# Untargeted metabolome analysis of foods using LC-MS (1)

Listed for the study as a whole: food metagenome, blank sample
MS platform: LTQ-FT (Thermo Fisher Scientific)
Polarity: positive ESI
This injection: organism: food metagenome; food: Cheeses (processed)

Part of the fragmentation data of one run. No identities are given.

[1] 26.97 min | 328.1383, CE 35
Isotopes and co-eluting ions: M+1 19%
310.146 100

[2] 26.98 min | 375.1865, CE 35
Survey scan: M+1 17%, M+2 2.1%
357.154 100
340.141 12
339.108 8
244.130 5
132.081 3
358.100 2
226.102 2

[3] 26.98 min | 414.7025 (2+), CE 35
405.812 100
244.134 46
682.389 10
397.075 10
581.460 8
248.128 4

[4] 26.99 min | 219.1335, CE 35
200.984 100
173.031 79
132.065 42

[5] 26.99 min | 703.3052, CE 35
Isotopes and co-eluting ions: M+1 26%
614.420 100
597.373 58
686.472 48
685.482 19
596.392 17
538.395 15
483.343 12
466.347 10
465.210 9
549.394 8
658.312 7
579.302 6
521.449 5
369.156 5
668.504 5
569.210 4
463.189 4
610.470 4

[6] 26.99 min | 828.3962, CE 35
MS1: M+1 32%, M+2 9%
810.495 100
811.557 52
594.325 18
576.320 8
691.389 7
595.351 5
364.279 4
448.141 4
692.570 3

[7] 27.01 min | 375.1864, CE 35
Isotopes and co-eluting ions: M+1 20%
357.138 100
339.124 9
340.167 9
244.038 5
358.204 3
132.009 2

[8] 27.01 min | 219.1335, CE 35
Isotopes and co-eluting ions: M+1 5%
201.022 100
173.036 74
131.951 37

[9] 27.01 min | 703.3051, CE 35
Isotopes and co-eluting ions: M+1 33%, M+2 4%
614.423 100
597.331 45
686.473 40
466.387 18
685.419 15
668.492 14
369.351 11
483.385 11
538.241 9
596.191 5
465.088 5
335.083 5
632.522 4
549.417 4
463.263 3
579.249 3
650.675 3
445.309 3

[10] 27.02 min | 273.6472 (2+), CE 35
264.649 100
397.301 4
241.528 4
255.574 4

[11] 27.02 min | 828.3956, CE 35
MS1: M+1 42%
810.532 100
811.470 40
594.299 17
691.448 5
576.348 5
448.203 4
595.325 4
364.277 3

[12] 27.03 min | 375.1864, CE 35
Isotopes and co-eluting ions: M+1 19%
357.145 100
340.186 12
339.099 8
244.101 5
226.020 3
358.254 2
132.042 2

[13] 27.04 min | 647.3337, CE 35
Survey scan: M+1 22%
630.407 100
629.372 61
516.311 33
517.410 30
499.322 23
448.239 23
449.313 21
612.362 21
498.333 17
430.280 15
429.257 14
431.360 11
613.457 10
631.474 9
412.273 9
411.123 8
611.367 7
481.337 7

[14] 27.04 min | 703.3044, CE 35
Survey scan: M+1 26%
614.315 100
597.436 46
686.395 35
596.622 23
685.524 15
466.261 14
483.332 12
369.303 9
521.157 9
538.532 8
465.329 7
510.138 6
549.243 5
586.328 4
463.282 4
684.788 3
569.329 3
246.139 3

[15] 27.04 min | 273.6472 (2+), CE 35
264.652 100
241.556 4
397.253 4
255.618 4

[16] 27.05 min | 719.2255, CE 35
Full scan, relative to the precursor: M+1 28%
621.368 100
474.166 51
701.372 17
684.420 15
346.135 14
603.265 13
572.209 10
276.156 10
630.467 7
702.408 7
604.449 6
443.286 5
328.203 5
700.289 5
520.227 4
444.172 4
345.361 4
586.383 3

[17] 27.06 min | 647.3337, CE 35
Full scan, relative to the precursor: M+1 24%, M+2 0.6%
629.345 100
630.367 63
516.268 46
448.227 31
498.287 18
612.359 18
430.255 17
429.175 17
411.253 14
517.304 13
611.378 12
449.348 10
499.264 9
412.229 6
431.388 6
347.266 6
230.110 6
631.383 6

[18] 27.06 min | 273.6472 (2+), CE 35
264.634 100
241.563 5
255.564 5
397.295 4

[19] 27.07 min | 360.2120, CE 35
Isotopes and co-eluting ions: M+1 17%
213.012 100
214.030 82
186.090 13
185.117 13
147.927 10
343.209 5
148.985 3

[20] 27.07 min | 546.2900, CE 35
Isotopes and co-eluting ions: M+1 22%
417.324 100
528.340 92
496.510 72
433.289 50
415.271 26
529.356 20
288.278 17
536.503 11
497.469 10
511.429 9
304.235 6
380.194 6
487.667 6
271.292 6
346.138 5
444.023 5
423.073 4
243.215 3

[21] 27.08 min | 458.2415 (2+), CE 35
713.418 100
674.362 41
449.494 29
714.554 28
203.021 21
687.508 10
391.844 9
675.417 8
440.813 8
242.144 7
695.770 6
406.497 5
614.464 5
688.691 5
472.377 5
802.444 5
302.172 4
405.721 4

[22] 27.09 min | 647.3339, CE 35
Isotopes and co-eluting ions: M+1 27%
629.352 100
630.382 57
516.292 43
448.249 28
498.288 19
430.320 16
429.215 15
517.349 15
612.382 14
411.241 13
611.352 12
499.296 10
449.342 9
347.244 6
431.369 6
412.280 5
613.429 5
594.372 5

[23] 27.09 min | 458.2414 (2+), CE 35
713.464 100
674.427 46
449.564 39
203.128 28
714.452 26
675.573 14
405.902 10
687.417 10
392.037 9
242.098 8
472.346 7
440.993 6
614.548 6
802.537 6
656.610 4
396.931 4
402.024 4
695.414 3

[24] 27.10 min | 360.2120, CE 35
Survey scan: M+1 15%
213.037 100
214.104 43
185.059 14
148.062 9
186.106 8
247.104 2
343.288 2

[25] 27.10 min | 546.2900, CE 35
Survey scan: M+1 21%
417.365 100
528.358 98
433.362 47
496.966 32
529.381 26
496.363 20
415.368 18
511.266 11
537.142 8
380.204 8
271.305 5
346.176 5
304.282 4
488.120 3
444.003 3
536.369 3
398.269 3
241.039 3

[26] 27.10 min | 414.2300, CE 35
244.116 100
405.765 28

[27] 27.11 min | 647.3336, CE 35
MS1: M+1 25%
629.354 100
516.334 32
448.275 20
498.272 15
429.221 14
611.329 14
411.209 11
430.310 11
612.412 10
630.345 9
347.156 7
499.230 5
394.199 5
230.073 5
480.301 3
481.352 3
329.242 3
594.536 3

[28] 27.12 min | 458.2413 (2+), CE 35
713.432 100
449.533 40
674.348 40
203.085 27
714.475 21
405.840 9
440.779 9
687.449 8
392.008 7
675.445 7
614.485 7
472.317 6
802.476 6
242.003 6
695.472 4
696.516 3
225.093 3
401.786 3

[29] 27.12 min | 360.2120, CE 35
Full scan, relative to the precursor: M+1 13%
212.999 100
214.039 39
185.066 14
148.049 9
186.152 6

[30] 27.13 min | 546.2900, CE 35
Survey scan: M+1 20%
417.387 100
528.360 84
496.550 52
433.369 51
415.221 22
529.408 21
288.347 20
380.254 9
511.295 8
497.422 6
304.261 5
271.256 5
487.555 4
397.216 4
243.117 4
536.463 4
399.474 4
346.294 3

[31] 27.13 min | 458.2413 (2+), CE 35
713.460 100
449.613 48
674.375 36
714.452 34
203.145 25
675.453 16
405.816 12
441.071 10
242.026 8
802.405 5
614.440 5
696.475 5
715.518 5
450.573 4
393.075 4
472.387 4
803.515 4
302.283 4

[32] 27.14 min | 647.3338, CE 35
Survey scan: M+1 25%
629.344 100
516.268 37
448.323 26
498.261 17
429.230 16
411.184 13
611.396 13
430.336 10
630.384 9
612.371 8
481.272 5
347.190 5
499.280 4
394.225 4
594.323 4
230.052 3
593.408 3
329.295 2

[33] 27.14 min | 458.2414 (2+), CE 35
713.443 100
674.428 39
714.430 37
449.588 32
203.089 27
405.932 13
675.440 11
440.746 8
392.047 7
242.123 7
614.326 6
472.376 5
802.447 4
450.431 4
715.530 4
225.107 4
302.274 4
401.932 4

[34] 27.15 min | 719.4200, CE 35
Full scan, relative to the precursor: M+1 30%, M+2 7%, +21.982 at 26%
621.254 100
360.139 83
474.181 58
701.325 23
684.273 16
572.148 15
520.348 15
346.245 14
603.280 9
630.169 8
702.307 8
700.445 7
443.536 5
276.160 5
213.060 5
575.637 4
599.550 3
589.490 3

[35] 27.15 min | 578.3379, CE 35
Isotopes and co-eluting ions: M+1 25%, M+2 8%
462.276 100
529.528 38
444.246 32
560.344 26
559.327 25
463.394 19
569.164 14
315.985 9
426.285 9
445.385 8
334.086 7
418.263 7
343.236 6
414.350 6
230.213 6
400.366 5
449.047 4
386.396 4

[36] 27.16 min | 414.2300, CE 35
244.103 100
405.736 10

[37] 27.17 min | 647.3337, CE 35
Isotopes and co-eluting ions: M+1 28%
629.355 100
516.250 42
448.327 26
611.411 17
429.204 17
411.203 16
498.264 16
430.379 12
612.417 11
630.369 8
230.127 6
499.287 6
347.233 5
394.239 5
481.245 4
329.197 3
594.471 3
593.469 3

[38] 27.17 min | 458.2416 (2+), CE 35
713.456 100
674.362 51
714.456 36
449.523 34
203.048 30
675.457 13
242.083 9
440.879 9
405.896 8
802.467 6
614.368 6
391.966 6
225.098 5
472.365 5
695.642 5
715.579 4
696.510 4
450.383 3

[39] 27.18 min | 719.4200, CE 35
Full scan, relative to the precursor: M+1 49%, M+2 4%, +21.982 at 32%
360.268 100
621.392 97
474.116 45
603.199 21
684.303 16
572.156 14
701.344 12
700.334 10
604.363 9
276.024 9
520.128 9
606.384 9
630.523 8
589.388 7
345.331 6
443.381 5
213.149 5
346.295 5

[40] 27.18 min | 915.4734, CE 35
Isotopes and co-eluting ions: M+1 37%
713.429 100
695.415 12
472.373 11
696.483 6
897.460 4
674.469 3
614.469 3
810.713 3
678.282 3

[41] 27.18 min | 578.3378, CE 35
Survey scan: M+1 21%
462.290 100
444.297 31
559.286 29
463.334 18
529.362 18
560.292 15
568.943 12
445.291 11
426.183 9
569.699 9
414.408 7
509.532 7
343.194 7
400.232 7
529.971 7
520.245 6
334.089 6
230.208 5

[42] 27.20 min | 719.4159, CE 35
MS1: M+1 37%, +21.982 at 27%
360.167 100
621.333 69
474.229 47
702.260 19
346.227 19
572.203 18
701.139 13
476.982 10
684.365 9
482.175 7
594.390 5
328.409 5
329.150 5
677.419 5
345.229 4
612.423 4
603.557 4
259.050 4

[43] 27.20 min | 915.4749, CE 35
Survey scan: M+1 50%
713.451 100
472.346 12
695.457 12
696.377 7
674.439 5
897.609 4
810.516 4
614.438 3

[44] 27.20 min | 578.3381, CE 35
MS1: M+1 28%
462.281 100
444.296 33
529.543 32
559.441 30
463.299 18
560.395 17
569.089 13
426.301 11
445.358 11
316.048 8
414.400 6
400.297 6
334.067 6
418.245 6
427.302 6
509.428 5
570.067 5
449.221 4

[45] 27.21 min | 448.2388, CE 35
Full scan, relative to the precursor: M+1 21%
430.271 100
230.054 53
317.219 12
412.193 7
431.301 6
195.074 6
413.148 4
211.903 2
213.000 2

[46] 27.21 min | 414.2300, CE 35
244.132 100
405.755 6
404.338 3

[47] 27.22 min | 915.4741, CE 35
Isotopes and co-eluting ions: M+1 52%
713.433 100
472.416 11
695.400 10
696.417 4
897.483 3
678.522 3
614.383 2
674.446 2

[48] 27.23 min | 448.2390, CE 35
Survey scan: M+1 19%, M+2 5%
430.251 100
230.145 49
317.213 16
431.246 6
195.057 6
413.258 5
412.211 4
212.115 2
213.137 2

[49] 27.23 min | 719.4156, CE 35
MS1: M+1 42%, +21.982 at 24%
360.166 100
622.291 41
475.275 22
520.324 13
621.501 12
604.174 12
630.218 11
701.560 11
685.294 10
361.320 9
645.702 8
702.389 8
703.458 8
474.269 8
491.245 7
213.174 6
574.516 5
647.164 5

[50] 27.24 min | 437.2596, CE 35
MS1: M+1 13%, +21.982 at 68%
419.293 100
420.360 79
219.145 53
392.380 53
427.717 50
308.268 39
391.024 36
413.880 31
349.838 26
349.218 20
321.864 19
344.658 17
401.742 15
421.337 15
363.409 14
411.727 11
378.313 11
426.183 10

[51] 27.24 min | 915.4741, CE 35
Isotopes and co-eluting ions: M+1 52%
714.540 100
713.467 62
695.469 15
696.620 15
697.552 8
898.665 7
811.722 7
473.326 6
472.367 5
880.513 5
802.361 3
656.684 3
863.398 3
669.420 3
674.467 3
387.329 2

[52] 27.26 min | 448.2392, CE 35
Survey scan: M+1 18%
430.260 100
230.097 56
317.137 14
412.159 6
431.351 6
195.115 5
413.340 5
212.110 2
212.968 2

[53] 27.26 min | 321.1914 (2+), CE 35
312.784 100
379.308 24
263.087 21
298.343 6
362.338 5
513.259 4
361.283 4
494.453 4
289.678 3
303.802 2

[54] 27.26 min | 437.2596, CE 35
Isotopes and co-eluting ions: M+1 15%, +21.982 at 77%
219.130 100
419.499 48
420.443 22
425.757 20
392.414 18
391.146 15
411.888 13
308.261 13
385.312 12
418.652 11
378.233 10
246.292 10
131.975 9
319.271 7
416.483 7
173.071 6
388.262 6
200.916 5

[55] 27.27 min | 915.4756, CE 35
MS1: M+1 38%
713.468 100
714.431 87
472.337 16
696.456 14
695.454 9
473.275 5
898.461 5
697.517 4
810.474 4
679.418 3
678.337 3
499.391 3
897.619 3
454.285 3
674.428 2
615.490 2
583.399 2
675.486 2

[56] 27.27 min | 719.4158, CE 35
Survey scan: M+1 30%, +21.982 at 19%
361.299 100
360.192 74
622.318 66
702.682 41
521.426 40
645.992 37
546.538 32
475.397 30
474.380 20
576.504 18
701.987 18
574.227 17
491.392 15
703.448 13
509.997 11
589.379 11
358.312 10
499.428 10

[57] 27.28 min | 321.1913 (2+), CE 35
312.806 100
379.301 23
263.165 21
362.316 5
298.326 5
494.395 4
513.374 3
361.326 3
380.427 3
289.745 3

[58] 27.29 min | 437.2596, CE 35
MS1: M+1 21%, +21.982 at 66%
219.102 100
419.226 73
420.357 39
427.794 26
391.389 26
392.344 21
322.332 21
308.293 14
425.285 12
309.173 12
386.920 11
428.840 10
173.119 8
414.282 8
265.927 7
376.374 6
409.714 6
337.307 6

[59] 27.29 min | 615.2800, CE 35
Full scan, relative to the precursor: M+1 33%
247.133 100
351.243 51
369.305 48
597.438 31
376.152 25
466.304 21
596.799 14
358.362 10
373.320 9
565.279 8
448.294 8
602.638 8
588.936 6
553.290 6
484.369 6
371.224 5
239.899 4
575.091 4

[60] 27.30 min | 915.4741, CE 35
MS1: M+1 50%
713.459 100
714.516 74
472.307 17
696.448 11
695.425 11
473.270 6
697.430 6
898.637 4
897.683 3
614.419 3
674.408 3
454.325 2
679.465 2

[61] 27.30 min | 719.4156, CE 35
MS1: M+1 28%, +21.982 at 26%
360.155 100
622.403 34
361.263 28
502.223 14
474.242 13
521.324 12
213.011 12
702.066 11
685.433 11
702.671 10
703.774 10
475.346 9
604.400 9
621.091 9
556.183 8
630.724 8
645.925 7
711.503 7

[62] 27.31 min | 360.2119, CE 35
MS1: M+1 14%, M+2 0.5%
212.993 100
185.144 15
148.026 7

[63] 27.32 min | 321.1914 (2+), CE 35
312.785 100
379.305 27
263.146 24
298.280 7
362.332 6
494.350 4
289.750 4
513.405 4
361.320 3
477.295 3

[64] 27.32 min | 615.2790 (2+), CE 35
247.156 100
369.308 59
597.400 50
351.311 44
376.204 27
466.321 26
358.104 22
240.074 11
521.165 6
603.153 6
557.646 6
484.295 6
222.142 5
498.995 4
579.427 4
543.252 4
373.278 3
563.183 3

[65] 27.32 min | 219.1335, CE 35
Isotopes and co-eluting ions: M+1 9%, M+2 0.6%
202.126 100
174.089 64
201.119 28
173.017 23
133.096 23
131.982 19

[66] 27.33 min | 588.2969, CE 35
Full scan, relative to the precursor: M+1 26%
402.123 100
384.151 42
343.301 15
456.188 15
366.060 5
482.352 4
571.316 4
569.902 4
374.144 4
213.177 3
500.521 3
345.173 2
285.193 2
356.371 2

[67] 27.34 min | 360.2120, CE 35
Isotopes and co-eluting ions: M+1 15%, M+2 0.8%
213.002 100
185.134 16
147.964 7

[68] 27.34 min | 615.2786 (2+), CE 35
247.164 100
369.237 66
597.183 53
351.221 52
358.202 24
376.309 22
466.420 20
240.196 15
605.845 9
500.448 9
734.987 8
565.900 8
222.239 8
725.957 7
333.149 7
448.259 7
323.205 6
579.155 6

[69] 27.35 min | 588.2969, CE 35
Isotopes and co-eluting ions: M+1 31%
402.211 100
384.117 52
456.140 14
343.229 12
366.173 6
570.321 5
285.190 5
374.243 4
500.405 3
482.417 3
373.169 3
303.126 3
571.344 2
356.197 2
358.111 2
244.101 2

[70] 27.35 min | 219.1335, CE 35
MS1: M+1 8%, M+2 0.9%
202.106 100
174.083 69
133.055 29
131.979 21
173.064 18
201.156 7

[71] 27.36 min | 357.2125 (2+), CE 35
487.333 100
227.042 39
488.439 16
199.029 14
600.398 13
244.262 9
348.618 5
147.078 2
340.269 2
373.326 2
470.568 2

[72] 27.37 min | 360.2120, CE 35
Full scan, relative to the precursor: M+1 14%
213.092 100
185.121 15
147.928 7

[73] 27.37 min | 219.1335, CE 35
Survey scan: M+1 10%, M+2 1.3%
201.079 100
173.026 77
131.985 41

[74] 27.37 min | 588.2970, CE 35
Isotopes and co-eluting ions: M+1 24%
402.184 100
384.139 49
456.181 14
366.311 8
343.157 7
285.205 6
570.389 4
569.657 3
374.288 3
356.206 2
373.294 2
303.154 2
187.131 2
